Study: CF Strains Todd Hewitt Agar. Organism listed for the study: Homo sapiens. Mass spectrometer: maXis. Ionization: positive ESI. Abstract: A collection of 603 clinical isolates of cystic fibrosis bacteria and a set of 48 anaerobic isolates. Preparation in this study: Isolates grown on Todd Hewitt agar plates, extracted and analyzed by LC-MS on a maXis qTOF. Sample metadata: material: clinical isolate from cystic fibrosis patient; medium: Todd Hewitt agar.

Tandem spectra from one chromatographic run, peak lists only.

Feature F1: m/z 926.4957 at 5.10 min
dominant, > 50 %: 922.0069	923.0101 | major, 15–50 %: 251.0113	607.3226	924.0139 | minor, 4–15 %: 127.0902	180.0637	223.1422	229.9218	245.1127	344.1791	365.2480	393.2365	512.9478	520.1904	541.3019	586.3625	636.3498	638.3774	713.0657	739.0005	753.3961	753.7672	754.9575	767.9746	784.9468	788.7554	789.9897	791.0405	793.8777	809.3951	838.5588	898.7208	906.6584	923.9310	924.9948

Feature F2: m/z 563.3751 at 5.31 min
dominant, > 50 %: 563.3726 | minor, 4–15 %: 129.0992	132.9905	141.0738	151.0109	166.0571	182.0242	192.0168	209.0153	227.1628	229.1566	261.1040	273.1342	285.2608	286.9757	291.0413	307.0003	312.9763	324.9136	341.0071	344.9943	363.0853	385.8560	388.8922	395.0911	435.1403	437.0333	455.0266	467.2137	482.1599	484.8656	487.0480	489.1913	501.2459	520.1083	558.3098

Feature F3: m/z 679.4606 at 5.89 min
dominant, > 50 %: 679.4632 | minor, 4–15 %: 151.0110	161.0365	188.9550	202.8905	206.9684	211.1476	243.0412	259.1100	290.1943	290.2959	295.1219	295.1834	331.1461	331.2112	334.8317	381.2119	410.2371	419.2854	431.1937	434.9044	444.2193	454.1962	485.9698	486.0136	498.9524	506.1808	513.0469	529.0554	530.2083	568.7108	603.8248	605.0809	613.3288	640.3528	676.2568

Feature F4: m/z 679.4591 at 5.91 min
dominant, > 50 %: 679.4542 | minor, 4–15 %: 54.0016	102.0533	112.9892	116.0675	167.0243	174.9757	183.1443	185.1594	210.0108	210.1175	260.0579	277.0744	298.2067	309.0972	321.1193	324.0148	325.7275	326.2587	343.9833	368.4154	373.0660	454.9248	458.3955	460.8759	462.9095	478.9787	495.9548	511.7145	520.1356	572.0004	589.0994	598.0448	631.3944	639.3667	677.3371

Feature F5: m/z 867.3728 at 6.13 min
dominant, > 50 %: 453.1678 | major, 15–50 %: 454.1703	455.1694 | minor, 4–15 %: 190.2276	437.1823 | trace, ≤ 4 %: 175.0388	191.0456	213.1510	223.8017	263.0768	272.1758	281.1794	329.2169	369.1789	371.8996	395.6681	415.0745	427.1204	437.2099	454.2236	456.1738	456.3123	458.0422	491.2731	512.1597	538.9775	559.9643	562.8752	592.8640	613.0181	622.1475	622.9560	695.4715	713.0916	728.9610	820.9329

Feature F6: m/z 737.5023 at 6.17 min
dominant, > 50 %: 737.5024 | minor, 4–15 %: 86.0971	119.0830	131.0058	183.0044	191.1253	249.0811	255.0016	255.1508	270.1887	273.1113	326.0505	327.1858	328.2294	342.1938	344.1604	353.2176	371.2751	376.9619	400.1968	431.9739	437.1939	438.1953	447.1062	453.1754	457.8126	459.1747	463.4872	486.1842	519.8318	538.2947	608.9644	614.1113	627.3748	643.0162	724.9681

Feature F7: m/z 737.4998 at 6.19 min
dominant, > 50 %: 737.5018 | minor, 4–15 %: 87.1015	88.0391	101.0536	117.0891	129.0992	137.0232	147.1121	164.9829	175.0309	222.9934	227.1058	240.1365	246.0813	273.1046	281.9265	284.1233	353.1241	360.1479	408.9733	438.1851	441.9424	451.9615	456.3037	462.8923	471.0197	511.1164	528.7348	530.3405	544.9797	565.5099	598.8372	649.0539	692.4497	734.5588	735.3348

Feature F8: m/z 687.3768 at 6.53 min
dominant, > 50 %: 409.1906 | major, 15–50 %: 318.1490	335.1569	353.1644	410.1955 | minor, 4–15 %: 89.0605	149.9526	165.0596	188.1224	215.0826	229.0664	230.1176	261.0815	262.2198	273.1770	289.1452	301.1732	304.1890	317.1561	337.1964	353.1317	359.9406	366.1714	369.7521	383.6802	411.1970	413.2604	414.2649	428.2140	479.1570	517.0074	523.0002	530.5833	595.3344	596.3202	685.4319

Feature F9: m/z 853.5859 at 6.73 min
dominant, > 50 %: 853.5854 | major, 15–50 %: 288.0104	518.8259	705.4625	707.2007 | minor, 4–15 %: 117.0904	159.1323	162.9846	170.9625	176.1398	237.1087	305.0875	312.9430	323.1565	354.9157	501.1300	510.9097	543.2363	546.9771	563.8282	585.2793	601.8718	609.2241	611.9356	624.8228	633.1588	640.8804	705.0454	707.8616	723.0582	757.1922	759.2833	763.1060	807.9958	812.0204	836.2338

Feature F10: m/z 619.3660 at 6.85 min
dominant, > 50 %: 619.3676 | major, 15–50 %: 135.0039	573.3535 | minor, 4–15 %: 132.0224	150.9766	160.8446	162.0494	244.0740	272.9305	278.9470	288.9321	301.0557	307.0106	317.2303	320.3466	341.9400	360.2649	371.2595	391.2477	404.8549	405.1550	422.0941	430.9413	453.2598	457.2893	497.0132	503.2995	519.0749	522.0230	527.9214	541.4584	573.4410	575.3759	585.1397	592.4040	601.2183

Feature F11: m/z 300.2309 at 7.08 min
dominant, > 50 %: 300.2334 | major, 15–50 %: 159.0685	172.0768	184.0745 | minor, 4–15 %: 130.0678	136.0756	152.1049	158.0584	160.0747	171.8840	172.1030	173.0802	185.0809	186.0906	189.0096	196.8566	197.1468	200.1447	214.1217	215.0943	233.0370	237.0936	242.2886	243.2240	282.2806	298.2171

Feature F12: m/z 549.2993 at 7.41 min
dominant, > 50 %: 379.1694 | major, 15–50 %: 233.1120	380.1719 | minor, 4–15 %: 102.0934	104.9934	115.9625	128.0059	133.0293	134.9992	149.0164	172.0323	174.0800	176.0685	215.0963	232.9941	235.9468	236.0995	237.0993	241.1293	246.9801	260.1121	291.0477	292.2359	299.1408	302.0946	303.1355	326.2045	372.6894	378.3521	379.1259	398.1747	528.1541	532.0674	546.4933	547.3719	549.2990

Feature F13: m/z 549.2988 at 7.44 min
dominant, > 50 %: 379.1704 | major, 15–50 %: 215.1062	233.1110	380.1702 | minor, 4–15 %: 92.0264	104.9932	109.1034	122.1043	127.0340	131.0012	139.8204	149.0084	149.0362	166.9805	178.0074	191.1033	206.1169	217.2248	230.9959	269.2060	288.9221	318.8860	338.2155	345.8033	351.1317	363.0928	380.9476	381.1766	421.9717	431.2758	465.2605	468.3615	512.8617	525.2028	538.2992	547.1957

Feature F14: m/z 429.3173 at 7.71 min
dominant, > 50 %: 429.3150 | minor, 4–15 %: 119.0851	151.0376	151.1476	162.1278	189.0121	189.0585	213.0899	228.9819	236.1178	254.0784	261.1455	276.9881	292.0321	295.0087	295.1214	296.8451	311.1939	318.8644	323.9465	324.2113	324.3080	327.0847	337.1960	338.9980	339.2250	370.9721	371.1636	371.4126	411.3242	412.3973

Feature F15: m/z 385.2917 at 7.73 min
dominant, > 50 %: 324.3198	385.2893 | major, 15–50 %: 200.8059 | minor, 4–15 %: 87.0978	109.1054	115.0886	131.0034	146.0733	147.0432	190.9823	191.1060	198.1051	199.1165	223.9087	225.0434	227.0729	267.2752	269.1635	274.8782	278.0215	291.9575	305.1500	322.2208	323.0528	325.3292	325.8601	326.3376	327.0778

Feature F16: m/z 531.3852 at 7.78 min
dominant, > 50 %: 531.3857 | minor, 4–15 %: 103.1022	115.0331	123.1123	132.0567	145.0467	154.9966	166.0441	187.9995	189.8904	192.7942	235.1261	259.0520	267.1224	269.9532	285.9594	287.1607	287.7371	306.1751	312.7776	314.2030	330.9502	335.0348	356.9895	357.2074	366.9018	373.2115	373.2538	404.2590	412.1592	425.2364	429.1767	484.8477	506.9898	515.1960	518.9071

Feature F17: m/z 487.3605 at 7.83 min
dominant, > 50 %: 487.3599 | minor, 4–15 %: 109.0993	136.0755	140.0674	158.0184	183.1147	205.9999	226.9532	228.2158	258.8571	301.2905	301.7600	310.2167	317.0995	317.1915	368.0988	377.2591	394.0921	396.2220	414.9531	417.3011	439.0513	439.2305	472.4793

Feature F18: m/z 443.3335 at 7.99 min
dominant, > 50 %: 443.3343 | minor, 4–15 %: 107.0986	109.0640	218.0783	220.1174	225.1092	229.0183	233.1097	235.1183	257.9751	272.1627	276.1354	279.9707	283.2633	292.9027	301.1904	301.2491	324.0649	325.2075	327.0420	341.1209	341.1980	359.2357	376.6917	399.2271	403.1530	406.3565	422.4375	429.4325	439.2054	441.4162

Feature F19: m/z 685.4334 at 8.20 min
dominant, > 50 %: 685.4344 | minor, 4–15 %: 117.0527	158.9619	213.0090	230.1117	273.1870	304.0123	349.1794	489.0772	566.7638	583.1464	585.1547	663.0719	664.4528	683.2800	683.7420 | trace, ≤ 4 %: 184.0737	222.8838	239.2411	266.7298	416.9764	454.7427	457.2133	483.0204	499.8407	522.4778	552.3232	556.3624	576.9797	593.3582	609.9658	610.3979	621.2755	665.4573	671.2720	683.7784

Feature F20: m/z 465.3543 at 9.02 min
dominant, > 50 %: 465.3531 | major, 15–50 %: 353.2286 | minor, 4–15 %: 96.0572	109.0619	133.0065	134.9994	144.0860	145.1056	149.0872	166.1622	185.1297	191.0979	198.8642	205.0851	223.9951	233.1371	235.1691	237.1027	243.1310	258.7452	270.1888	288.1422	311.2189	343.8912	354.2346	364.1772	416.2540	462.3922 | trace, ≤ 4 %: 232.1244	242.8644	278.1376	299.3544	311.3030	380.7693	463.3032	463.3460

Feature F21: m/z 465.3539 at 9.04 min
dominant, > 50 %: 465.3533 | major, 15–50 %: 353.2306 | minor, 4–15 %: 80.9490	98.9841	133.1143	135.0017	147.0818	158.9669	163.1522	174.0960	176.9958	177.0143	177.0620	177.0937	190.1373	191.0704	201.0851	204.1439	223.1332	242.9451	250.1459	253.0215	261.0559	297.1607	306.2105	313.1367	352.2040	353.1879	354.1973	354.2255	407.4554	463.3975 | trace, ≤ 4 %: 191.1061	232.1275	268.8866	448.2378

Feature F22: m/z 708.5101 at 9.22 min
dominant, > 50 %: 495.2640	607.3917	663.4493 | major, 15–50 %: 496.2752	551.3285	552.3311	608.3895	664.4553	705.5032 | minor, 4–15 %: 202.0586	216.1449	305.1742	334.7802	346.8612	367.2332	383.1389	400.9883	406.3041	436.3268	436.4390	440.1930	440.2263	459.9585	493.0104	552.3923	553.3199	553.3491	563.5072	564.5066	583.5250	607.5518	627.2448	648.3802	663.5667	664.5359	706.4340

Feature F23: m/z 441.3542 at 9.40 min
dominant, > 50 %: 441.3514 | minor, 4–15 %: 132.0979	139.0553	159.0120	162.0875	189.0424	190.1647	248.0751	257.9816	263.1349	271.1045	297.8190	301.2077	322.1961	322.8351	341.3046	352.6819	353.1654	353.6699	370.2799	373.1467	382.3420	398.2626	399.2351	402.1036	409.1505	422.9362	434.1707	439.2972	439.4055	439.5222

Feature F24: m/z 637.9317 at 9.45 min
dominant, > 50 %: 87.0446	200.1231 | major, 15–50 %: 71.9899	101.0940	117.1109	144.1125	145.0886	157.0879	165.1416	189.1245	200.9501	203.1283	229.1353	233.1799	246.0725	248.2038	259.1679	261.1768	279.1469	319.2091	336.9269	338.2162	342.7720	352.1804	360.2506	373.9657	381.2783	449.2702	475.2756	505.3095	511.0186	578.3040	593.4509	599.3494	608.8575	635.3751

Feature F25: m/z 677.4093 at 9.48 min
dominant, > 50 %: 495.2642	551.3303	607.3900	663.4502 | major, 15–50 %: 439.2083	496.2723	552.3285	608.3907	664.4474 | minor, 4–15 %: 115.0738	158.0884	171.0978	176.1426	185.0621	191.0182	194.0884	287.1746	381.8447	382.6998	393.3979	408.2423	412.2446	436.2734	440.2114	445.6994	455.6885	460.8377	495.1629	509.3611	521.0021	535.4777	546.4523	557.3569	608.5190	631.3348	647.5764

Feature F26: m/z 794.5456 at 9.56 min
dominant, > 50 %: 551.3317	607.3851	608.4009	663.4540	664.4474 | major, 15–50 %: 128.0871	130.1562	131.1651	132.1254	175.0415	430.3105	495.2594	496.2719	552.3322	552.4492	634.2250	665.4764	754.1379 | minor, 4–15 %: 131.0968	136.0616	342.3189	343.7659	347.7951	383.4039	404.3394	417.0737	421.3188	490.3000	551.5104	557.2113	609.4060	664.5929	725.5677	790.4754	791.4482	792.5414

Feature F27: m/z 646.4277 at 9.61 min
dominant, > 50 %: 646.4291 | major, 15–50 %: 184.8926	234.1443	534.3163	586.4030	587.4025 | minor, 4–15 %: 89.9539	95.0797	114.1417	135.9110	142.9429	165.0928	205.0932	223.0956	232.0578	235.1264	235.1562	262.1407	280.1554	281.1549	284.1507	318.1660	319.1773	346.7986	385.2590	403.2050	414.2669	422.1803	472.2705	474.2863	475.2805	515.5983	537.2531	589.3667	613.8701	642.1697

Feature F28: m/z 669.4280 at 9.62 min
dominant, > 50 %: 87.0441	200.1201	669.4321 | major, 15–50 %: 50.0365	88.0522	117.0915	132.0972	145.0900	156.9482	177.1228	203.1192	204.1297	206.1398	223.1480	252.0516	258.1700	261.1698	288.1793	289.2264	291.2177	301.0008	399.2311	417.2383	445.3552	475.2936	505.6708	512.2679	525.4764	609.3922	610.4014	612.4229	646.9088	666.4697	666.9547	667.4401	667.5034

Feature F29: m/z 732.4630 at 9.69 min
dominant, > 50 %: 687.4390	688.4476	732.4590 | major, 15–50 %: 184.0753	185.0809	249.1186	306.1698	325.2718	339.3496	576.3060	591.5382	607.3885	672.4343	689.4474 | minor, 4–15 %: 117.0912	127.1415	146.1117	156.0577	160.0338	162.0545	175.1281	183.2168	194.1242	259.9327	261.1713	347.7875	378.2905	418.2475	440.2181	443.2388	521.4236	609.4301	686.4393	687.5151	717.1208	730.4469

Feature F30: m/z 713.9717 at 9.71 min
dominant, > 50 %: 577.5167	666.4571 | major, 15–50 %: 164.0078	575.4958	609.4103	665.4608	713.9661 | minor, 4–15 %: 87.0458	118.0871	145.0874	200.1134	206.1395	214.1300	258.1675	282.2734	313.2680	319.2159	324.1783	326.2906	389.1583	429.1807	451.2978	479.0563	515.3086	546.3584	552.3269	573.4734	577.1841	577.6856	608.3943	610.3950	645.3665	651.5220	664.4424	667.4570	672.4603

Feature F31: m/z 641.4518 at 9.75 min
dominant, > 50 %: 477.3166 | major, 15–50 %: 91.8854	153.0527	216.1394	262.1420	263.1446	280.1576	317.2128	340.1781	371.7388	469.3076	478.3266	584.3779	639.4391 | minor, 4–15 %: 125.1212	133.0891	176.0634	189.1654	205.1876	206.1712	226.9473	244.1346	248.1283	255.8881	265.0700	276.1223	282.1704	289.2101	293.1710	335.1982	363.2603	421.3637	422.2415	480.3372	534.3174	639.4833

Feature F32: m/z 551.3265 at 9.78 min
dominant, > 50 %: 381.2597	413.2630	551.3224 | major, 15–50 %: 134.0288	135.1172	137.1281	152.0657	157.0804	158.0869	162.9999	190.1261	193.0844	206.1199	211.1292	220.1854	229.1601	234.1094	236.1365	302.1451	305.1537	321.2156	363.2516	387.8229	391.2824	414.2712	443.2937	485.1680	530.8629	535.5082	548.3546	548.4617 | minor, 4–15 %: 245.1687	254.1389	291.1682	382.2617	481.3311

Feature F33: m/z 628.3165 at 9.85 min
dominant, > 50 %: 497.2787 | major, 15–50 %: 498.2825	628.3149 | minor, 4–15 %: 87.0479	95.0856	115.0870	116.0890	123.1148	132.0478	134.1025	154.0332	223.0740	233.1737	237.2238	241.1691	242.2793	319.1350	333.2897	337.2004	351.2990	352.2873	352.3119	354.2911	369.3095	371.1951	387.3145	422.1521	438.2233	441.2113	442.2230	497.3474	499.2859	526.3522	538.2799	625.5463	626.5542

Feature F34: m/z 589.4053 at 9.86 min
dominant, > 50 %: 199.1306 | major, 15–50 %: 197.1206	200.1367	551.3196	587.5507 | minor, 4–15 %: 89.0569	132.0981	161.0138	171.0018	181.0147	199.0916	199.1758	200.0942	215.7685	228.2220	240.1400	245.1190	286.1457	301.1446	332.8632	351.1960	378.2234	406.2969	413.2618	414.2649	415.2695	452.3765	459.3244	460.3432	533.5002	568.5309	572.4813	586.3339	587.4352

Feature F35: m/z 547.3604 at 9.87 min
dominant, > 50 %: 157.0831	413.2652 | major, 15–50 %: 158.0875	301.1344	414.2719 | minor, 4–15 %: 107.9686	108.9520	112.0804	121.0654	140.9677	149.0218	153.1266	155.0835	157.1326	159.0898	204.0588	262.8739	277.0613	302.1448	307.1120	310.1853	315.7100	320.8595	329.2929	332.3373	335.2173	347.2913	414.3219	465.4196	474.3004	479.3358	480.3199	489.2180	495.2470	505.3179	545.8531

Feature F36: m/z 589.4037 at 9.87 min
dominant, > 50 %: 199.1309 | major, 15–50 %: 80.9526	200.1361 | minor, 4–15 %: 97.1044	134.1093	146.9132	176.0582	188.1143	189.1245	216.0605	217.1166	221.0772	230.1238	244.7456	268.2384	301.1458	302.7728	310.3119	323.9041	332.2249	343.1693	375.1425	413.2654	414.2693	434.2868	459.3326	462.2813	531.4174	536.3643	546.5128	551.3351	552.3204	554.3715	565.3970	587.4681	587.5536

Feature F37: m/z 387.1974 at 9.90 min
dominant, > 50 %: 149.0232 | minor, 4–15 %: 82.9555	94.0879	113.0188	121.0284	134.0196	135.1126	151.0281	155.0463	162.1255	167.0372	184.8972	229.9549	271.2453	283.1515	300.1771	307.7951	341.1904	341.2312	385.2406

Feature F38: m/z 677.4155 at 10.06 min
dominant, > 50 %: 607.3853	677.4129 | major, 15–50 %: 87.0442	100.0750	140.0653	170.1502	176.0610	191.9014	198.0496	200.1666	208.0711	255.0305	261.2618	312.2196	313.1581	329.1778	337.8250	338.3441	350.1537	351.2259	353.2181	380.3239	400.3287	402.9541	405.1758	447.2919	495.2667	535.4700	550.9465	551.3286	551.8707	565.3000	608.3984	619.4273	674.4635	675.4623

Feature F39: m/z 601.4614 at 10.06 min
dominant, > 50 %: 601.4608 | major, 15–50 %: 431.2848 | minor, 4–15 %: 80.9473	133.0860	161.1350	174.0227	176.0689	203.1286	204.1498	245.1316	268.8120	284.8149	286.8179	289.0003	296.9041	322.1679	330.9149	332.2108	337.9566	380.9987	384.7758	407.0026	408.2628	421.2497	433.0163	462.2347	504.5009	544.2339	552.2070	552.3378	559.4338	594.8851	596.4910	599.4221	599.4487	599.9139

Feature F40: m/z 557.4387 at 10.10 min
dominant, > 50 %: 557.4338 | minor, 4–15 %: 89.0605	107.9623	158.9644	176.0713	184.8930	190.8973	216.9320	282.8218	287.0027	299.1756	318.9926	325.2251	341.1099	346.3249	346.9948	371.1678	385.3252	425.4049	445.2521	457.2693	457.3023	496.3268	499.2585	499.9428	501.0902	513.3707	518.9937	528.2734	539.3376	554.4882	555.2574	555.3733	555.4102	555.4617	555.5146
